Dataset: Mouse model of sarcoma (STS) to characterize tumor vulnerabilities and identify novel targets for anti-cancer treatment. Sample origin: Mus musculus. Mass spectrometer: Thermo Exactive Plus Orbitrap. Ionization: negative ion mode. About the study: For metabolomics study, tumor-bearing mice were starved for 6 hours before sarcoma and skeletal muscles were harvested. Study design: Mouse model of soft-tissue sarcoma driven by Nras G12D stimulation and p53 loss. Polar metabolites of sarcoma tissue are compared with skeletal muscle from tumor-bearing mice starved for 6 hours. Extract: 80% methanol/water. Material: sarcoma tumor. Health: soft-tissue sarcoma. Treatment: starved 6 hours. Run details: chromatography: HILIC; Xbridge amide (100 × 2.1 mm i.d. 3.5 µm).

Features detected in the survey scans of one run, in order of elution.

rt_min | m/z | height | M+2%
7.44 | 374.993 | 3.0e4 | -
7.44 | 234.976 | 2.9e4 | -
7.44 | 302.055 | 2.9e4 | -
7.44 | 281.125 | 2.7e4 | -
7.44 | 159.066 | 2.7e4 | -
7.44 | 134.028 | 2.4e4 | -
7.44 | 289.141 | 2.1e4 | -
7.44 | 352.155 | 2.1e4 | -
7.44 | 790.542 | 2.0e4 | -
7.44 | 360.098 | 1.9e4 | -
7.44 | 272.150 | 1.5e4 | -
7.44 | 314.092 | 1.4e4 | -
7.44 | 105.019 | 1.4e4 | -
7.44 | 253.217 | 1.1e4 | -
7.44 | 209.067 | 9.7e3 | -
7.44 | 288.158 | 8.9e3 | -
7.46 | 119.035 | 3.1e5 | -
7.46 | 252.066 | 2.9e5 | -
7.46 | 124.003 | 1.3e5 | -
7.46 | 344.147 | 5.2e4 | -
7.46 | 364.092 | 5.0e4 | -
7.46 | 126.056 | 3.4e4 | -
7.46 | 292.544 | 3.4e4 | -
7.46 | 218.067 | 3.2e4 | -
7.46 | 253.057 | 2.9e4 | -
7.46 | 293.114 | 2.8e4 | -
7.46 | 164.072 | 2.8e4 | -
7.46 | 196.002 | 2.7e4 | -
7.46 | 112.017 | 2.7e4 | -
7.46 | 189.077 | 2.2e4 | -
7.46 | 273.146 | 2.1e4 | -
7.46 | 111.009 | 2.0e4 | -
7.46 | 227.067 | 2.0e4 | -
7.46 | 243.135 | 1.8e4 | -
7.46 | 277.050 | 1.7e4 | -
7.46 | 241.217 | 1.6e4 | -
7.46 | 173.003 | 1.5e4 | -
7.46 | 255.072 | 1.5e4 | -
7.46 | 224.993 | 1.0e4 | -
7.48 | 239.077 | 3.2e5 | -
7.48 | 165.040 | 3.0e5 | -
7.48 | 156.991 | 2.2e5 | -
7.48 | 359.120 | 1.7e5 | -
7.48 | 149.045 | 1.3e5 | -
7.48 | 187.109 | 1.2e5 | -
7.48 | 366.110 | 1.1e5 | -
7.48 | 202.987 | 1.1e5 | -
7.48 | 321.068 | 9.2e4 | -
7.48 | 229.003 | 9.1e4 | -
7.48 | 261.047 | 7.8e4 | -
7.48 | 125.024 | 7.1e4 | -
7.48 | 116.928 | 4.9e4 | -
7.48 | 293.045 | 4.6e4 | -
7.48 | 175.025 | 4.6e4 | -
7.48 | 150.042 | 4.3e4 | -
7.48 | 277.033 | 4.3e4 | -
7.48 | 166.018 | 4.1e4 | -
7.48 | 299.006 | 4.1e4 | -
7.48 | 205.065 | 3.0e4 | -
7.48 | 216.994 | 2.9e4 | -
7.48 | 173.046 | 2.9e4 | -
7.48 | 547.168 | 2.4e4 | -
7.48 | 204.051 | 2.1e4 | -
7.48 | 207.015 | 1.9e4 | -
7.48 | 302.046 | 1.4e4 | -
7.48 | 183.103 | 9.9e3 | -
7.50 | 203.104 | 2.1e5 | -
7.50 | 291.049 | 1.5e5 | -
7.50 | 188.056 | 1.4e5 | -
7.50 | 103.040 | 1.2e5 | -
7.50 | 425.111 | 8.7e4 | -
7.50 | 121.030 | 7.3e4 | -
7.50 | 219.099 | 7.0e4 | -
7.50 | 403.556 | 6.5e4 | -
7.50 | 244.130 | 6.3e4 | -
7.50 | 541.156 | 5.9e4 | -
7.50 | 115.076 | 5.4e4 | -
7.50 | 356.060 | 5.3e4 | -
7.50 | 306.156 | 5.1e4 | -
7.50 | 145.051 | 4.1e4 | -
7.50 | 115.040 | 4.0e4 | -
7.50 | 538.215 | 3.8e4 | -
7.50 | 153.017 | 3.8e4 | -
7.50 | 416.143 | 3.7e4 | -
7.50 | 216.992 | 3.5e4 | -
7.50 | 155.046 | 3.2e4 | -
7.50 | 267.110 | 2.9e4 | -
7.50 | 278.082 | 2.9e4 | -
7.50 | 177.040 | 2.7e4 | -
7.50 | 125.001 | 2.6e4 | -
7.50 | 424.115 | 2.2e4 | -
7.50 | 187.061 | 2.2e4 | -
7.50 | 377.100 | 2.0e4 | -
7.50 | 171.103 | 2.0e4 | -
7.50 | 279.099 | 1.9e4 | -
7.50 | 189.088 | 1.9e4 | -
7.50 | 521.099 | 1.8e4 | -
7.50 | 201.016 | 1.8e4 | -
7.50 | 267.146 | 1.8e4 | -
7.50 | 132.041 | 1.7e4 | -
7.50 | 175.061 | 1.7e4 | -
7.50 | 327.182 | 1.5e4 | -
7.50 | 242.078 | 1.5e4 | -
7.50 | 136.033 | 1.5e4 | -
7.50 | 337.045 | 1.5e4 | -
7.50 | 135.045 | 1.5e4 | -
7.50 | 323.066 | 1.4e4 | -
7.50 | 162.956 | 1.3e4 | -
7.50 | 215.056 | 1.3e4 | -
7.50 | 189.979 | 1.2e4 | -
7.50 | 123.020 | 1.1e4 | -
7.53 | 167.997 | 3.5e5 | -
7.53 | 129.019 | 2.4e5 | -
7.53 | 110.985 | 2.1e5 | -
7.53 | 130.051 | 2.0e5 | -
7.53 | 231.062 | 1.9e5 | -
7.53 | 664.120 | 1.8e5 | -
7.53 | 391.572 | 1.5e5 | -
7.53 | 337.078 | 9.8e4 | -
7.53 | 784.155 | 9.2e4 | -
7.53 | 321.050 | 8.3e4 | -
7.53 | 236.078 | 5.9e4 | -
7.53 | 572.081 | 5.7e4 | -
7.53 | 282.120 | 5.4e4 | -
7.53 | 114.020 | 4.6e4 | -
7.53 | 368.077 | 3.8e4 | -
7.53 | 185.112 | 3.0e4 | -
7.53 | 299.162 | 2.5e4 | -
7.53 | 123.902 | 2.2e4 | -
7.53 | 160.977 | 1.8e4 | -
7.53 | 281.070 | 1.4e4 | -
7.53 | 793.583 | 1.4e4 | -
7.53 | 236.971 | 1.1e4 | -
7.53 | 142.051 | 1.1e4 | -
7.53 | 238.990 | 1.0e4 | -
7.53 | 189.008 | 8.0e3 | -
7.55 | 159.015 | 1.9e5 | 17
7.55 | 324.051 | 1.6e5 | -
7.55 | 382.551 | 1.5e5 | -
7.55 | 429.076 | 1.1e5 | -
7.55 | 286.051 | 7.9e4 | -
7.55 | 261.073 | 7.0e4 | -
7.55 | 382.022 | 4.8e4 | -
7.55 | 260.071 | 4.7e4 | -
7.55 | 120.012 | 4.5e4 | -
7.55 | 335.067 | 3.8e4 | -
7.55 | 243.062 | 3.5e4 | -
7.55 | 260.045 | 3.4e4 | -
7.55 | 226.083 | 3.0e4 | -
7.55 | 116.934 | 2.6e4 | -
7.55 | 244.068 | 2.1e4 | -
7.55 | 339.010 | 2.1e4 | -
7.55 | 188.972 | 2.0e4 | -
7.55 | 265.075 | 1.6e4 | -
7.55 | 145.062 | 1.5e4 | -
7.55 | 178.985 | 1.4e4 | -
7.55 | 172.958 | 1.1e4 | -
7.57 | 125.018 | 3.1e5 | -
7.57 | 379.069 | 9.9e4 | -
7.57 | 386.034 | 9.3e4 | -
7.57 | 215.005 | 6.8e4 | -
7.57 | 230.982 | 6.5e4 | -
7.57 | 309.110 | 6.2e4 | -
7.57 | 228.081 | 5.4e4 | -
7.57 | 399.046 | 5.4e4 | -
7.57 | 258.073 | 5.0e4 | -
7.57 | 538.706 | 4.5e4 | -
7.57 | 259.011 | 3.5e4 | -
7.57 | 360.035 | 3.3e4 | -
7.57 | 455.097 | 3.0e4 | -
7.57 | 202.083 | 3.0e4 | -
7.57 | 215.010 | 2.6e4 | -
7.57 | 328.637 | 2.5e4 | -
7.57 | 142.975 | 2.2e4 | -
7.57 | 155.002 | 1.8e4 | -
7.57 | 185.155 | 1.8e4 | -
7.57 | 145.098 | 1.8e4 | -
7.57 | 252.970 | 1.4e4 | -
7.57 | 240.063 | 1.3e4 | -
7.57 | 150.002 | 1.2e4 | -
7.59 | 213.017 | 1.9e5 | -
7.59 | 580.048 | 1.6e5 | -
7.59 | 574.060 | 9.9e4 | -
7.59 | 307.034 | 6.7e4 | -
7.59 | 236.992 | 5.6e4 | -
7.59 | 360.105 | 5.3e4 | -
7.59 | 341.109 | 3.8e4 | -
7.59 | 284.268 | 3.4e4 | -
7.59 | 377.060 | 2.9e4 | -
7.59 | 232.094 | 2.8e4 | -
7.59 | 304.228 | 2.5e4 | -
7.59 | 175.036 | 2.0e4 | -
7.59 | 101.061 | 1.9e4 | -
7.59 | 126.031 | 1.7e4 | -
7.61 | 471.071 | 2.9e5 | -
7.61 | 473.081 | 2.6e5 | -
7.61 | 252.997 | 2.5e5 | -
7.61 | 428.059 | 2.4e5 | -
7.61 | 253.050 | 2.3e5 | -
7.61 | 563.125 | 1.6e5 | -
7.61 | 368.038 | 1.4e5 | -
7.61 | 152.002 | 1.4e5 | -
7.61 | 604.070 | 1.4e5 | -
7.61 | 328.996 | 1.3e5 | -
7.61 | 253.093 | 1.0e5 | -
7.61 | 281.058 | 6.9e4 | -
7.61 | 385.030 | 6.2e4 | -
7.61 | 212.981 | 5.5e4 | -
7.61 | 308.057 | 5.4e4 | -
7.61 | 150.980 | 3.9e4 | -
7.61 | 320.057 | 3.9e4 | -
7.61 | 175.072 | 3.4e4 | -
7.61 | 528.054 | 2.6e4 | -
7.61 | 172.142 | 2.6e4 | -
7.63 | 296.021 | 2.4e5 | -
7.63 | 367.065 | 2.4e5 | -
7.63 | 289.068 | 1.9e5 | -
7.63 | 249.055 | 1.8e5 | -
7.63 | 427.006 | 1.6e5 | -
7.63 | 271.057 | 1.4e5 | -
7.63 | 250.973 | 1.3e5 | -
7.63 | 352.046 | 1.2e5 | -
7.63 | 359.015 | 1.2e5 | -
7.63 | 111.020 | 1.2e5 | -
7.63 | 546.064 | 1.1e5 | -
7.63 | 494.047 | 1.1e5 | -
7.63 | 336.051 | 1.1e5 | -
7.63 | 245.114 | 1.0e5 | -
7.63 | 563.070 | 8.2e4 | -
7.63 | 226.012 | 4.0e4 | -
7.65 | 431.091 | 2.9e5 | -
7.65 | 244.014 | 2.9e5 | -
7.65 | 152.996 | 2.0e5 | -
7.65 | 254.078 | 1.9e5 | -
7.65 | 146.054 | 1.8e5 | -
7.65 | 564.091 | 1.6e5 | -
7.65 | 303.012 | 1.6e5 | -
7.65 | 365.049 | 1.5e5 | -
7.65 | 193.035 | 1.4e5 | -
7.65 | 145.988 | 1.1e5 | -
7.65 | 184.002 | 8.8e4 | -
7.65 | 670.094 | 8.2e4 | -
7.65 | 116.035 | 7.2e4 | -
7.65 | 210.088 | 6.7e4 | -
7.65 | 337.056 | 6.0e4 | -
7.65 | 248.957 | 4.5e4 | -
7.65 | 115.001 | 3.7e4 | -
7.67 | 288.066 | 3.5e5 | -
7.67 | 493.027 | 3.1e5 | -
7.67 | 146.051 | 2.8e5 | -
7.67 | 566.124 | 2.6e5 | -
7.67 | 327.130 | 2.4e5 | -
7.67 | 146.038 | 2.4e5 | -
7.67 | 399.010 | 2.4e5 | -
7.67 | 119.017 | 2.0e5 | -
7.67 | 446.064 | 1.7e5 | -
7.67 | 136.964 | 1.4e5 | -
7.67 | 173.517 | 1.2e5 | -
7.67 | 166.984 | 1.1e5 | -
7.67 | 371.014 | 8.4e4 | -
7.68 | 308.978 | 2.7e5 | -
7.68 | 384.995 | 2.6e5 | -
7.68 | 282.558 | 2.1e5 | -
7.68 | 536.095 | 2.0e5 | -
7.68 | 605.054 | 1.8e5 | -
7.68 | 313.044 | 1.6e5 | -
7.68 | 290.966 | 1.1e5 | -
7.70 | 273.002 | 1.3e5 | -
7.70 | 369.001 | 1.2e5 | -
7.70 | 254.959 | 1.0e5 | -
7.70 | 178.960 | 8.2e4 | -
7.70 | 223.046 | 7.4e4 | -
7.72 | 236.957 | 3.0e5 | -
7.72 | 314.906 | 2.9e5 | -
7.72 | 629.137 | 2.1e5 | -
7.72 | 198.918 | 1.9e5 | -
7.72 | 232.902 | 1.3e5 | -
7.72 | 363.035 | 1.1e5 | -
7.72 | 531.122 | 1.1e5 | -
7.74 | 271.022 | 3.3e5 | -
7.74 | 230.007 | 2.8e5 | -
7.74 | 272.054 | 2.4e5 | -
7.74 | 275.017 | 2.3e5 | -
7.74 | 275.089 | 2.3e5 | -
7.74 | 871.323 | 2.1e5 | -
7.74 | 230.530 | 1.9e5 | -
7.74 | 345.025 | 1.8e5 | -
7.74 | 114.020 | 1.7e5 | -
7.74 | 284.978 | 1.2e5 | -
7.74 | 265.995 | 1.1e5 | -
7.74 | 445.962 | 9.8e4 | -
7.74 | 221.984 | 9.4e4 | -
7.74 | 165.040 | 9.3e4 | -
7.76 | 420.022 | 2.6e5 | -
7.76 | 229.036 | 1.7e5 | -
7.76 | 247.094 | 1.7e5 | -
7.76 | 296.979 | 1.7e5 | -
7.76 | 185.057 | 1.6e5 | -
7.76 | 882.741 | 1.5e5 | -
7.76 | 191.067 | 1.4e5 | -
7.76 | 419.065 | 1.3e5 | -
7.76 | 217.012 | 1.2e5 | -
7.76 | 288.051 | 1.1e5 | -
7.76 | 610.140 | 9.6e4 | -
7.76 | 397.056 | 9.4e4 | -
7.76 | 579.028 | 8.8e4 | -
7.76 | 347.998 | 8.8e4 | -
7.76 | 316.044 | 8.3e4 | -
7.76 | 453.114 | 8.1e4 | -
7.76 | 142.051 | 7.5e4 | -
7.76 | 198.983 | 5.1e4 | -
7.78 | 320.056 | 3.1e5 | -
7.78 | 260.089 | 1.8e5 | -
7.78 | 171.041 | 1.7e5 | -
7.78 | 557.093 | 1.5e5 | -
7.78 | 299.088 | 1.4e5 | -
7.78 | 343.091 | 1.4e5 | -
7.78 | 638.033 | 1.3e5 | -
7.78 | 460.028 | 1.0e5 | -
7.78 | 381.078 | 9.9e4 | -
7.78 | 246.074 | 9.7e4 | -
7.78 | 113.036 | 8.1e4 | -
7.80 | 219.062 | 3.3e5 | -
7.80 | 881.283 | 3.3e5 | -
7.80 | 389.145 | 3.3e5 | -
7.80 | 217.083 | 3.0e5 | -
7.80 | 848.190 | 2.7e5 | -
7.80 | 212.065 | 2.3e5 | -
7.80 | 979.258 | 1.8e5 | -
7.80 | 523.999 | 1.7e5 | -
7.80 | 365.135 | 1.3e5 | -
7.80 | 159.077 | 9.9e4 | -
7.80 | 655.070 | 9.7e4 | -
7.80 | 319.044 | 9.2e4 | -
7.80 | 430.148 | 4.7e4 | -
7.82 | 738.142 | 1.5e5 | -
7.82 | 815.095 | 1.3e5 | -
7.82 | 375.085 | 1.3e5 | -
7.82 | 616.083 | 1.2e5 | -
7.82 | 508.012 | 9.5e4 | -
7.82 | 581.118 | 8.8e4 | -
7.82 | 742.070 | 8.5e4 | -
7.84 | 487.100 | 3.2e5 | -
7.84 | 459.031 | 2.6e5 | -
7.84 | 235.129 | 2.4e5 | -
7.84 | 618.172 | 2.3e5 | -
7.84 | 547.120 | 2.2e5 | -
7.84 | 399.010 | 2.1e5 | -
7.84 | 517.037 | 1.9e5 | -
7.84 | 216.028 | 1.7e5 | -
7.84 | 476.959 | 1.6e5 | -
7.84 | 585.078 | 1.6e5 | -
7.84 | 489.042 | 1.5e5 | -
7.84 | 260.011 | 1.5e5 | -
7.84 | 290.100 | 1.4e5 | -
7.84 | 394.955 | 1.4e5 | -
7.84 | 428.048 | 1.3e5 | -
7.84 | 566.107 | 1.2e5 | -
7.84 | 609.074 | 7.9e4 | -
7.84 | 161.045 | 6.1e4 | -
7.84 | 447.032 | 5.1e4 | -
7.84 | 143.035 | 2.0e4 | -
7.86 | 747.131 | 2.8e5 | -
7.86 | 871.179 | 1.9e5 | -
7.86 | 127.051 | 1.9e5 | -
7.86 | 441.033 | 1.9e5 | -
7.86 | 606.086 | 1.8e5 | -
7.86 | 557.010 | 1.8e5 | -
7.86 | 129.765 | 1.8e5 | -
7.86 | 639.015 | 1.5e5 | -
7.86 | 160.962 | 1.3e5 | -
7.86 | 593.089 | 1.1e5 | -
7.86 | 535.046 | 8.8e4 | -
7.87 | 218.947 | 2.9e5 | -
7.87 | 136.964 | 2.7e5 | -
7.87 | 341.026 | 1.9e5 | -
7.87 | 306.067 | 1.6e5 | -
7.87 | 720.132 | 1.5e5 | -
7.87 | 281.004 | 1.5e5 | -
7.87 | 227.076 | 1.2e5 | -
7.87 | 234.941 | 1.2e5 | -
7.87 | 493.191 | 1.1e5 | -
7.87 | 400.063 | 9.3e4 | -
7.87 | 251.960 | 9.2e4 | -
7.87 | 882.186 | 8.2e4 | -
7.87 | 220.983 | 7.1e4 | -
7.87 | 349.054 | 6.5e4 | -
7.87 | 220.971 | 5.3e4 | -
7.87 | 423.023 | 4.6e4 | -
7.87 | 654.984 | 4.4e4 | -
7.89 | 272.089 | 3.3e5 | -
7.89 | 173.009 | 3.0e5 | -
7.89 | 129.019 | 2.6e5 | -
7.89 | 232.014 | 2.5e5 | -
7.89 | 435.060 | 1.9e5 | -
7.89 | 193.983 | 1.8e5 | -
7.89 | 237.146 | 1.8e5 | -
7.89 | 402.011 | 1.7e5 | -
7.89 | 460.099 | 1.7e5 | -
7.89 | 216.036 | 1.3e5 | -
